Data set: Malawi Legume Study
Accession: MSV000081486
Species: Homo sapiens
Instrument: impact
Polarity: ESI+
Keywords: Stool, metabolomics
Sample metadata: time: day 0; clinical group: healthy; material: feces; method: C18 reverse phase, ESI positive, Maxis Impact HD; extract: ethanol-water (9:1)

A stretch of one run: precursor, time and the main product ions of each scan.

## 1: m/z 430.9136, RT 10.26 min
HIGH (over 25%): 90.9769, 158.9625, 226.9507, 429.2817 | MID (5 to 25%): 80.9412, 226.9006, 362.9171, 366.9637, 428.3726, 429.3190

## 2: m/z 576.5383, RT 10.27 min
HIGH (over 25%): 576.5304 | MID (5 to 25%): 135.0972, 181.0868, 263.9673, 387.2404, 573.3412, 573.6158, 574.3676, 574.4214, 574.4946

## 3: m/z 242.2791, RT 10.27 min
HIGH (over 25%): 85.1024, 90.9755, 133.9725, 144.9487, 163.1055, 172.9741, 184.8898, 201.1178, 226.0764, 233.8977

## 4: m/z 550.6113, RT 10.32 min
HIGH (over 25%): 298.3461, 299.3545 | MID (5 to 25%): 80.9480, 162.9977, 296.3334, 353.1756, 413.2340, 492.4499, 536.5400, 547.3721

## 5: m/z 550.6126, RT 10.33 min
HIGH (over 25%): 298.3468 | MID (5 to 25%): 201.1668, 226.9484, 254.2948, 296.3331, 313.3257, 316.2840, 530.8381, 536.5412, 548.6174

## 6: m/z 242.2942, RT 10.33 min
HIGH (over 25%): 90.9751, 107.9692, 111.1182, 158.0715, 158.9606, 173.9997, 201.1327

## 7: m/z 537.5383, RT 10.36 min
HIGH (over 25%): 282.2796, 537.5382 | MID (5 to 25%): 281.2951, 283.2545, 283.2816, 299.3025 | LOW (up to 5%): 254.2462, 284.2899, 298.9784, 404.9078

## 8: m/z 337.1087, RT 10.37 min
HIGH (over 25%): 337.1061 | MID (5 to 25%): 111.0813 | LOW (up to 5%): 164.1082, 188.0952, 198.8398, 252.0399, 277.1561, 289.2068, 335.1955, 335.2199

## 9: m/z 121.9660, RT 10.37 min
HIGH (over 25%): 121.9652 | MID (5 to 25%): 95.0819 | LOW (up to 5%): 107.0737

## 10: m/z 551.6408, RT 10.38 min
HIGH (over 25%): 551.6342 | MID (5 to 25%): 298.3514 | LOW (up to 5%): 251.0070, 284.2910, 296.3299, 522.6581, 545.9218, 548.4632, 549.3688, 549.9807

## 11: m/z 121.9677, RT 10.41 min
HIGH (over 25%): 121.9655 | MID (5 to 25%): 98.9514

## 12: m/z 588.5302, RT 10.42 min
HIGH (over 25%): 588.5378 | LOW (up to 5%): 150.9910, 157.1230, 299.1009, 347.0088, 392.1115, 424.9323, 484.9612, 517.4500, 586.4044

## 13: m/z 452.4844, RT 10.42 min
HIGH (over 25%): 452.4850 | MID (5 to 25%): 207.1032, 216.9193, 228.2294, 270.3090, 436.4185 | LOW (up to 5%): 123.0948, 185.1432, 224.0499, 335.9866

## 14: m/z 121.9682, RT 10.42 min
HIGH (over 25%): 121.9662 | MID (5 to 25%): 83.0589, 94.0604

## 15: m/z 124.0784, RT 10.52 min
HIGH (over 25%): 83.0607, 122.0947
